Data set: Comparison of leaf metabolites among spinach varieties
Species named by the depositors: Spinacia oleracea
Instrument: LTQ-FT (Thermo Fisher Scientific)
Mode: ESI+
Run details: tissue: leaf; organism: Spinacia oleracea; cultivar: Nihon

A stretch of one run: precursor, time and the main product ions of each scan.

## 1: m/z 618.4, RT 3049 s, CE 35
[221.3] 35 | [352.4] 83 | [365.3] 23 | [472.3] 22 | [525.3] 68 |
[526.4] 93 | [538.3] 100 | [582.5] 18 | [599.5] 37 | [600.5] 76

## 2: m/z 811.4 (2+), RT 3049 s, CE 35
[666.3] 14 | [680.2] 52 | [681.0] 15 | [723.0] 17 | [736.8] 100 |
[737.4] 33 | [788.5] 18 | [793.6] 12 | [1066.5] 9 | [1165.6] 17

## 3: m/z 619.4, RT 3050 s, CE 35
[221.2] 27 | [352.2] 48 | [353.3] 27 | [407.2] 26 | [526.4] 55 |
[527.4] 56 | [539.3] 59 | [583.4] 45 | [600.5] 53 | [601.3] 100

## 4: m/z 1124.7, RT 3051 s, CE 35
[995.6] 6 | [1038.6] 4 | [1066.5] 100 | [1096.6] 4 | [1106.7] 25

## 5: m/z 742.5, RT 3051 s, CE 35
[601.4] 100

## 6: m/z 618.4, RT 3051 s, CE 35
[221.3] 35 | [325.3] 14 | [352.3] 58 | [407.2] 15 | [472.4] 18 |
[525.3] 85 | [526.4] 100 | [538.3] 90 | [599.4] 34 | [600.3] 50

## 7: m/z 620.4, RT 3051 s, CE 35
[348.2] 24 | [408.2] 31 | [409.3] 96 | [528.4] 27 | [540.1] 31 |
[584.5] 51 | [589.2] 25 | [601.8] 38 | [602.5] 100 | [603.4] 22

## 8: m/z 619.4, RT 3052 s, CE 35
[221.1] 21 | [352.2] 39 | [353.4] 26 | [407.2] 30 | [526.4] 45 |
[527.4] 34 | [539.3] 50 | [583.5] 28 | [600.4] 42 | [601.3] 100

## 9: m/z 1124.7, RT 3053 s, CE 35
[995.6] 6 | [1038.5] 4 | [1066.5] 100 | [1106.6] 26

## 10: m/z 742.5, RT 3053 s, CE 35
[601.4] 100

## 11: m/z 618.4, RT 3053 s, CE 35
[221.2] 18 | [325.2] 13 | [352.4] 66 | [472.2] 13 | [525.3] 74 |
[526.4] 100 | [538.3] 61 | [582.5] 13 | [599.5] 42 | [600.4] 48

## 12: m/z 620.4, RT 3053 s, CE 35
[394.3] 23 | [407.3] 23 | [408.4] 27 | [409.4] 100 | [528.4] 60 |
[540.1] 23 | [561.3] 38 | [584.3] 39 | [589.3] 21 | [602.4] 98

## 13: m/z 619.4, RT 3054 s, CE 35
[221.2] 22 | [352.3] 51 | [407.3] 41 | [526.4] 45 | [527.3] 30 |
[539.4] 50 | [583.4] 28 | [587.3] 26 | [600.4] 33 | [601.3] 100

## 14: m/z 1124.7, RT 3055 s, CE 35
[995.6] 6 | [1038.5] 4 | [1066.6] 100 | [1106.6] 25

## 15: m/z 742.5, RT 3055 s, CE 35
[601.5] 100

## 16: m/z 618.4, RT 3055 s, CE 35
[221.3] 19 | [352.2] 80 | [391.5] 16 | [472.3] 28 | [525.3] 52 |
[526.4] 95 | [538.3] 100 | [582.4] 14 | [599.5] 19 | [600.3] 43

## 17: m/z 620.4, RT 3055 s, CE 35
[354.3] 17 | [408.2] 17 | [409.2] 100 | [528.3] 29 | [540.2] 18 |
[566.4] 18 | [584.4] 19 | [589.3] 29 | [602.4] 84 | [603.3] 17

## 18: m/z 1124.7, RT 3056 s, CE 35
[994.5] 4 | [995.6] 9 | [1038.6] 5 | [1065.8] 59 | [1066.6] 100 |
[1096.6] 4 | [1105.6] 10 | [1106.6] 29

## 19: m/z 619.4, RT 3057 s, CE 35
[352.2] 31 | [353.2] 30 | [407.2] 25 | [526.3] 25 | [527.4] 56 |
[538.3] 33 | [539.5] 52 | [583.4] 27 | [587.1] 28 | [601.3] 100

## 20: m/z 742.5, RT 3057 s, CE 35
[601.4] 100

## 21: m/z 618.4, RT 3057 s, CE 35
[221.3] 18 | [325.1] 13 | [352.2] 66 | [391.2] 12 | [407.1] 14 |
[472.3] 13 | [525.4] 42 | [526.4] 75 | [538.4] 100 | [600.3] 50

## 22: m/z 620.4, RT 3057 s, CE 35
[378.9] 21 | [408.7] 64 | [409.3] 100 | [528.4] 19 | [561.2] 36 |
[584.3] 28 | [588.2] 41 | [589.2] 37 | [602.2] 87 | [603.2] 39

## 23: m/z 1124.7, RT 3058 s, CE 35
[995.6] 6 | [1038.6] 3 | [1066.5] 100 | [1096.7] 3 | [1106.6] 23

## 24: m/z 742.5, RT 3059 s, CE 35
[601.4] 100

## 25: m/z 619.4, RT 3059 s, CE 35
[221.3] 15 | [347.2] 19 | [353.4] 15 | [407.1] 53 | [526.2] 19 |
[527.5] 34 | [539.4] 36 | [561.3] 16 | [587.2] 29 | [601.3] 100

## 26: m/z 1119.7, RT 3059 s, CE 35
[722.4] 33 | [753.8] 39 | [877.7] 29 | [895.2] 28 | [1008.8] 31 |
[1075.6] 100 | [1081.3] 89 | [1091.6] 95 | [1092.5] 95 | [1101.5] 35

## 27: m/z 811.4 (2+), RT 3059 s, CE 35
[666.3] 14 | [680.2] 36 | [680.9] 13 | [723.0] 10 | [736.9] 100 |
[788.4] 15 | [793.6] 8 | [1164.5] 8 | [1165.5] 10 | [1222.5] 6

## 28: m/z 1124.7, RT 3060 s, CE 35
[995.4] 7 | [1038.6] 4 | [1066.5] 100 | [1096.5] 4 | [1106.6] 23

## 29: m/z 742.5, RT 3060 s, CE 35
[601.4] 100

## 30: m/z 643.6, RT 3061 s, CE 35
[365.2] 7 | [431.2] 37 | [449.2] 8 | [450.2] 7 | [478.3] 19 |
[479.1] 8 | [611.5] 7 | [615.2] 14 | [625.4] 100 | [626.3] 18

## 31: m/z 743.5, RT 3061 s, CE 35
[601.9] 54 | [602.5] 100

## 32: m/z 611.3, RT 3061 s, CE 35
[195.2] 15 | [397.2] 34 | [398.2] 62 | [399.3] 71 | [438.2] 13 |
[448.2] 26 | [449.2] 78 | [450.2] 100 | [578.4] 11 | [579.2] 32

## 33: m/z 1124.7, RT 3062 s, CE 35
[995.5] 7 | [1066.5] 100 | [1096.7] 4 | [1106.6] 23

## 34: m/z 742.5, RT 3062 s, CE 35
[601.4] 100

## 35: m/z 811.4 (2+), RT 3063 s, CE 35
[665.8] 7 | [666.6] 10 | [680.1] 51 | [680.9] 9 | [722.7] 14 |
[736.6] 100 | [737.4] 17 | [788.2] 19 | [1164.5] 14 | [1165.5] 14

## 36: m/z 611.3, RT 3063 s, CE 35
[195.1] 15 | [367.3] 10 | [397.2] 31 | [398.3] 55 | [399.3] 72 |
[438.3] 9 | [448.2] 18 | [449.3] 72 | [450.2] 100 | [579.3] 33

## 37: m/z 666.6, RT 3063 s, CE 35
[325.2] 21 | [344.4] 27 | [500.7] 100 | [501.6] 59 | [510.6] 21 |
[548.1] 23 | [579.5] 17 | [648.3] 52 | [649.3] 27 | [657.6] 21

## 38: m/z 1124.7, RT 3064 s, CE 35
[995.6] 6 | [1038.5] 3 | [1066.5] 100 | [1096.6] 3 | [1106.6] 23

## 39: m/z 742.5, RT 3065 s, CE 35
[601.4] 100

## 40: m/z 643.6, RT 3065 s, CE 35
[413.0] 7 | [429.1] 6 | [431.1] 49 | [432.3] 8 | [449.2] 8 |
[478.1] 33 | [553.7] 8 | [615.2] 8 | [625.2] 100 | [626.3] 11

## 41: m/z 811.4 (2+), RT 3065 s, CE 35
[666.3] 19 | [680.2] 52 | [680.9] 19 | [722.8] 14 | [736.8] 100 |
[737.4] 32 | [788.3] 20 | [793.6] 10 | [1164.6] 9 | [1165.5] 19

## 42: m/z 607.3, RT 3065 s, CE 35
[363.2] 8 | [395.2] 100 | [396.3] 5

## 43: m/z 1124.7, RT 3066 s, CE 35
[995.7] 7 | [1038.6] 3 | [1066.5] 100 | [1106.0] 5 | [1106.7] 19

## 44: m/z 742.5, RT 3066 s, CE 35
[601.3] 100

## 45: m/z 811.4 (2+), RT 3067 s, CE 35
[666.2] 14 | [680.2] 65 | [681.0] 15 | [723.0] 15 | [736.8] 100 |
[737.5] 30 | [788.5] 25 | [1066.5] 9 | [1164.5] 9 | [1165.5] 18

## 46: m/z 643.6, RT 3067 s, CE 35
[431.2] 53 | [432.3] 8 | [444.8] 6 | [450.1] 10 | [478.2] 20 |
[481.7] 7 | [520.3] 7 | [583.4] 5 | [615.6] 6 | [625.3] 100

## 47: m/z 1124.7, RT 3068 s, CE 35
[995.5] 7 | [1038.5] 3 | [1066.5] 100 | [1096.6] 3 | [1106.6] 25

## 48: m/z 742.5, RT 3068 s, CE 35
[601.4] 100

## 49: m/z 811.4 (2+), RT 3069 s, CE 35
[666.2] 11 | [680.3] 60 | [722.8] 11 | [736.9] 100 | [788.5] 22 |
[793.4] 8 | [1066.4] 7 | [1164.7] 8 | [1165.6] 17 | [1222.5] 8

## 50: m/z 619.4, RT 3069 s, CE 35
[352.3] 36 | [353.3] 52 | [407.2] 50 | [527.4] 52 | [538.6] 27 |
[539.4] 100 | [583.4] 34 | [587.1] 42 | [600.9] 41 | [601.6] 62

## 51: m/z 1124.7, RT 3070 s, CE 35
[995.6] 7 | [1038.6] 4 | [1065.8] 17 | [1066.6] 100 | [1096.6] 4 |
[1106.6] 29

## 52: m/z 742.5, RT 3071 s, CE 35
[600.8] 8 | [601.4] 100

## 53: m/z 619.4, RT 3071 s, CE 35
[347.3] 30 | [352.3] 23 | [353.3] 44 | [407.3] 55 | [527.3] 51 |
[539.3] 80 | [559.4] 23 | [583.3] 23 | [587.3] 32 | [601.3] 100

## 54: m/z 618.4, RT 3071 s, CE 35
[221.2] 27 | [325.2] 13 | [352.2] 66 | [407.3] 15 | [472.3] 13 |
[525.3] 34 | [526.3] 75 | [538.2] 100 | [599.9] 50 | [600.6] 32

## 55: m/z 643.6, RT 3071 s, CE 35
[195.5] 8 | [370.9] 8 | [431.2] 33 | [432.2] 13 | [445.4] 8 |
[478.2] 24 | [479.2] 7 | [530.3] 8 | [625.2] 100 | [626.4] 22

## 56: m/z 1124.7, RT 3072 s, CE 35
[994.6] 3 | [995.6] 7 | [1038.6] 4 | [1065.6] 38 | [1066.6] 100 |
[1096.6] 4 | [1105.6] 8 | [1106.6] 24

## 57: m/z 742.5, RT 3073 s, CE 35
[601.5] 100

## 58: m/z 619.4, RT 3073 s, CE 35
[352.4] 27 | [353.4] 29 | [407.2] 52 | [526.8] 37 | [527.6] 15 |
[538.2] 21 | [539.4] 76 | [583.2] 14 | [587.3] 27 | [601.4] 100

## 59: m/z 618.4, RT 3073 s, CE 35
[221.2] 23 | [352.4] 50 | [407.1] 20 | [472.2] 16 | [525.3] 38 |
[526.5] 72 | [538.3] 100 | [582.5] 17 | [599.4] 16 | [600.3] 59

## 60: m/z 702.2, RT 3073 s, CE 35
[379.9] 21 | [429.0] 38 | [445.0] 28 | [499.0] 40 | [519.4] 16 |
[528.1] 17 | [536.1] 100 | [537.1] 34 | [684.8] 32 | [692.8] 54

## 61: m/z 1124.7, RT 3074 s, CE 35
[995.6] 7 | [1038.6] 4 | [1065.8] 21 | [1066.6] 100 | [1096.5] 4 |
[1105.9] 5 | [1106.6] 25

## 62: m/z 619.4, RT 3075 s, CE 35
[352.3] 37 | [353.3] 37 | [407.3] 46 | [526.4] 30 | [527.4] 28 |
[538.3] 26 | [539.4] 100 | [583.5] 16 | [587.2] 19 | [601.4] 85

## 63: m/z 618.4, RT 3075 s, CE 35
[325.3] 11 | [352.3] 47 | [365.3] 11 | [472.2] 11 | [525.3] 38 |
[526.3] 77 | [538.3] 100 | [582.4] 13 | [599.4] 15 | [600.4] 43

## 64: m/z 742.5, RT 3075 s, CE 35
[601.4] 100

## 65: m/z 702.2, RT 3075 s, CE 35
[380.7] 31 | [428.9] 78 | [444.9] 42 | [499.0] 44 | [519.3] 31 |
[535.8] 32 | [536.5] 66 | [684.5] 30 | [685.3] 100 | [692.9] 68

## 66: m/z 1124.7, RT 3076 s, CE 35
[995.6] 7 | [1038.5] 4 | [1065.7] 10 | [1066.6] 100 | [1096.7] 3 |
[1106.6] 27

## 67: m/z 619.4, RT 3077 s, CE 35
[221.3] 13 | [352.3] 14 | [353.3] 26 | [407.2] 31 | [526.6] 13 |
[527.4] 21 | [539.2] 100 | [583.4] 17 | [587.2] 21 | [601.2] 59

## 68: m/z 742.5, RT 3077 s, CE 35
[601.4] 100

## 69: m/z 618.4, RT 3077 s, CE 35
[221.3] 18 | [325.2] 11 | [352.3] 47 | [472.2] 17 | [525.2] 45 |
[526.3] 68 | [538.3] 100 | [582.2] 11 | [599.6] 28 | [600.4] 51

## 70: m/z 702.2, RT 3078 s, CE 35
[354.9] 20 | [429.0] 19 | [444.8] 21 | [498.7] 40 | [499.6] 27 |
[535.4] 20 | [536.2] 24 | [537.2] 28 | [685.2] 100 | [692.8] 29

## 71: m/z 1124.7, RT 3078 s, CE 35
[995.6] 7 | [1038.7] 5 | [1066.0] 17 | [1066.6] 100 | [1096.7] 4 |
[1106.6] 28

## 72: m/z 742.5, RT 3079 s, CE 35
[601.4] 100

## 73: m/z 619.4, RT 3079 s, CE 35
[352.3] 20 | [353.2] 41 | [375.1] 20 | [407.1] 63 | [526.2] 28 |
[527.4] 52 | [538.4] 23 | [539.3] 85 | [587.1] 37 | [601.3] 100

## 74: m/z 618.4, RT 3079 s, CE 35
[221.3] 20 | [352.2] 60 | [407.2] 10 | [472.2] 18 | [481.4] 8 |
[525.4] 32 | [526.3] 68 | [538.3] 100 | [582.5] 10 | [600.4] 66

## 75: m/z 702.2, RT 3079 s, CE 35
[267.0] 13 | [428.9] 17 | [498.1] 19 | [499.1] 15 | [536.1] 49 |
[537.0] 39 | [666.5] 20 | [685.2] 100 | [692.7] 37 | [693.7] 19

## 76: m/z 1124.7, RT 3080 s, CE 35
[995.6] 5 | [1038.5] 3 | [1066.5] 100 | [1106.6] 23

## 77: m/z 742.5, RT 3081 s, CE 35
[601.5] 100

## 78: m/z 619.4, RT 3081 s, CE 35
[222.3] 18 | [352.6] 29 | [353.3] 25 | [392.7] 20 | [407.2] 52 |
[527.3] 63 | [538.4] 30 | [539.3] 92 | [587.3] 44 | [601.3] 100

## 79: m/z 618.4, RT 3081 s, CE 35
[221.1] 14 | [352.3] 58 | [407.1] 13 | [472.2] 16 | [525.4] 29 |
[526.4] 53 | [538.4] 100 | [582.2] 11 | [587.1] 9 | [600.3] 62

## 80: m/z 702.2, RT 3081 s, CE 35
[370.8] 20 | [429.1] 13 | [445.1] 17 | [499.5] 58 | [536.4] 90 |
[537.2] 28 | [683.8] 15 | [685.1] 100 | [692.5] 45 | [693.5] 25

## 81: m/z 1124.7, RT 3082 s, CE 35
[994.7] 3 | [995.6] 7 | [1038.6] 4 | [1065.8] 38 | [1066.6] 100 |
[1096.6] 3 | [1105.9] 8 | [1106.6] 26

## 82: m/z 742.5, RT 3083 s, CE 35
[601.5] 100

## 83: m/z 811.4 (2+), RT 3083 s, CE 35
[666.2] 17 | [680.2] 62 | [681.1] 10 | [723.0] 20 | [736.8] 100 |
[737.5] 30 | [788.5] 22 | [793.6] 9 | [1164.5] 10 | [1165.5] 18

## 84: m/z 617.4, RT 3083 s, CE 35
[221.0] 16 | [352.2] 48 | [407.3] 25 | [472.3] 22 | [525.4] 16 |
[526.4] 61 | [538.4] 100 | [582.3] 17 | [587.2] 13 | [600.3] 62

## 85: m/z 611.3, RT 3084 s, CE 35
[195.1] 13 | [366.3] 10 | [397.2] 34 | [398.3] 61 | [399.2] 76 |
[438.2] 11 | [448.3] 19 | [449.3] 68 | [450.2] 100 | [579.4] 32

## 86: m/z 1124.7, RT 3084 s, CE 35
[995.7] 7 | [1038.5] 5 | [1066.0] 19 | [1066.6] 100 | [1096.6] 5 |
[1106.7] 29

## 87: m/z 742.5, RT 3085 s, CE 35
[601.4] 100

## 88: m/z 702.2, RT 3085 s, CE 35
[341.0] 25 | [371.0] 27 | [380.2] 52 | [429.1] 22 | [498.9] 83 |
[536.2] 79 | [537.0] 31 | [684.5] 67 | [685.3] 100 | [692.7] 39

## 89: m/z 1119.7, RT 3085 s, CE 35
[359.2] 51 | [749.4] 39 | [785.7] 62 | [863.5] 82 | [962.7] 36 |
[1008.9] 100 | [1075.5] 83 | [1076.7] 49 | [1081.5] 35 | [1091.7] 93

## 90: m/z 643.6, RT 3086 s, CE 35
[399.1] 9 | [413.2] 9 | [431.1] 31 | [432.4] 9 | [478.2] 16 |
[583.2] 9 | [599.3] 10 | [620.0] 8 | [625.3] 100 | [626.3] 17

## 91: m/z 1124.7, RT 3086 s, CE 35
[995.6] 7 | [1038.6] 4 | [1066.0] 18 | [1066.6] 100 | [1096.6] 4 |
[1106.6] 31

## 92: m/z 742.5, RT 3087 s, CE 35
[601.4] 100

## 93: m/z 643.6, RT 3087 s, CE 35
[399.2] 9 | [431.2] 42 | [450.1] 13 | [478.2] 27 | [512.7] 8 |
[520.2] 10 | [598.3] 11 | [607.3] 8 | [611.2] 9 | [625.3] 100

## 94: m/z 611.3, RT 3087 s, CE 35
[195.1] 12 | [196.2] 12 | [397.3] 32 | [398.2] 64 | [399.3] 75 |
[438.3] 12 | [448.2] 21 | [449.2] 67 | [450.3] 100 | [579.3] 42

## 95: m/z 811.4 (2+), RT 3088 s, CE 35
[666.6] 10 | [680.2] 54 | [680.9] 11 | [722.8] 13 | [736.7] 100 |
[737.5] 27 | [788.2] 16 | [793.6] 11 | [1164.5] 11 | [1165.5] 13

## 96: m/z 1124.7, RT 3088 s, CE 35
[995.6] 6 | [1038.4] 4 | [1066.5] 100 | [1096.5] 4 | [1106.6] 23

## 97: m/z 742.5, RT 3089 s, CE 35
[601.4] 100

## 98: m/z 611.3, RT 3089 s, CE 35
[195.1] 16 | [366.2] 13 | [397.2] 40 | [398.2] 65 | [399.2] 75 |
[438.2] 13 | [448.2] 19 | [449.2] 80 | [450.2] 100 | [579.2] 44

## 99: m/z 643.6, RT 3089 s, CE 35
[431.2] 33 | [432.2] 11 | [450.1] 9 | [478.2] 28 | [520.3] 17 |
[616.2] 7 | [625.3] 100 | [626.2] 7 | [627.5] 8 | [633.9] 9

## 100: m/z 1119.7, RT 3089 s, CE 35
[877.4] 36 | [895.6] 17 | [949.6] 19 | [962.4] 21 | [1008.7] 27 |
[1061.4] 16 | [1075.9] 29 | [1091.6] 100 | [1101.5] 73 | [1102.7] 17

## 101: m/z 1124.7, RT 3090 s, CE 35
[995.6] 8 | [1038.7] 4 | [1065.8] 17 | [1066.6] 100 | [1096.8] 3 |
[1106.6] 28

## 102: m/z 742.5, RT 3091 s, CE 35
[601.4] 100

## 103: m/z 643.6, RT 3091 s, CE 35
[195.1] 11 | [430.5] 7 | [431.2] 48 | [432.2] 23 | [478.2] 26 |
[520.3] 7 | [583.2] 17 | [607.2] 7 | [625.3] 100 | [626.0] 10

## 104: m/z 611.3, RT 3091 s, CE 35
[195.2] 11 | [367.3] 17 | [397.2] 44 | [398.3] 73 | [399.2] 80 |
[438.2] 12 | [448.2] 21 | [449.2] 82 | [450.1] 100 | [579.2] 39

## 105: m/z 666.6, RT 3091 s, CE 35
[311.2] 18 | [436.5] 22 | [500.4] 61 | [501.5] 100 | [609.4] 23 |
[620.9] 29 | [621.5] 28 | [641.7] 29 | [648.3] 18 | [657.3] 53

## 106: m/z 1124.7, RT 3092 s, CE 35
[995.7] 7 | [1038.6] 4 | [1065.8] 13 | [1066.6] 100 | [1096.6] 4 |
[1106.6] 28

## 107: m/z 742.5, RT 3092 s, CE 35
[601.4] 100

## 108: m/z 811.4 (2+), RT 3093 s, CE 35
[666.3] 13 | [680.2] 49 | [681.0] 13 | [722.8] 11 | [736.3] 12 |
[737.0] 100 | [788.3] 13 | [793.5] 11 | [1164.5] 9 | [1165.5] 14

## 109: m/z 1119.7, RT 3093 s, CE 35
[896.8] 51 | [910.5] 39 | [962.7] 28 | [1008.3] 74 | [1009.5] 27 |
[1013.5] 66 | [1073.3] 35 | [1075.8] 100 | [1089.6] 27 | [1091.7] 96

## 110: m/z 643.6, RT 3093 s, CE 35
[431.2] 34 | [478.3] 19 | [479.3] 13 | [520.1] 9 | [608.4] 6 |
[611.0] 8 | [625.3] 100 | [626.3] 18 | [627.4] 7 | [634.1] 8

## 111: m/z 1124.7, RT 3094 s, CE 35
[995.5] 7 | [1038.5] 4 | [1066.5] 100 | [1096.6] 4 | [1106.6] 25

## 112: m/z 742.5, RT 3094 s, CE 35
[601.5] 100

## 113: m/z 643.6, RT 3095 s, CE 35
[289.2] 8 | [381.3] 8 | [431.2] 35 | [432.2] 12 | [478.1] 17 |
[600.0] 5 | [615.2] 8 | [625.3] 100 | [626.3] 15 | [627.4] 8

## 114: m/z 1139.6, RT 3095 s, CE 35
[1010.6] 4 | [1081.5] 100 | [1111.7] 3 | [1121.5] 38

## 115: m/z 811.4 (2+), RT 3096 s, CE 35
[666.1] 14 | [680.2] 52 | [680.9] 10 | [722.8] 12 | [736.7] 100 |
[737.4] 24 | [788.5] 27 | [793.5] 8 | [1164.5] 11 | [1165.5] 16

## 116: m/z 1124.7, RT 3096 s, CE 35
[995.6] 7 | [1038.6] 4 | [1066.6] 100 | [1096.5] 4 | [1106.6] 24

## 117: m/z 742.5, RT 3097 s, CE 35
[601.4] 100

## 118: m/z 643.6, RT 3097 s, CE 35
[371.5] 5 | [399.3] 5 | [413.8] 9 | [431.3] 33 | [478.2] 29 |
[479.3] 5 | [593.4] 4 | [625.2] 100 | [626.3] 22 | [627.9] 13
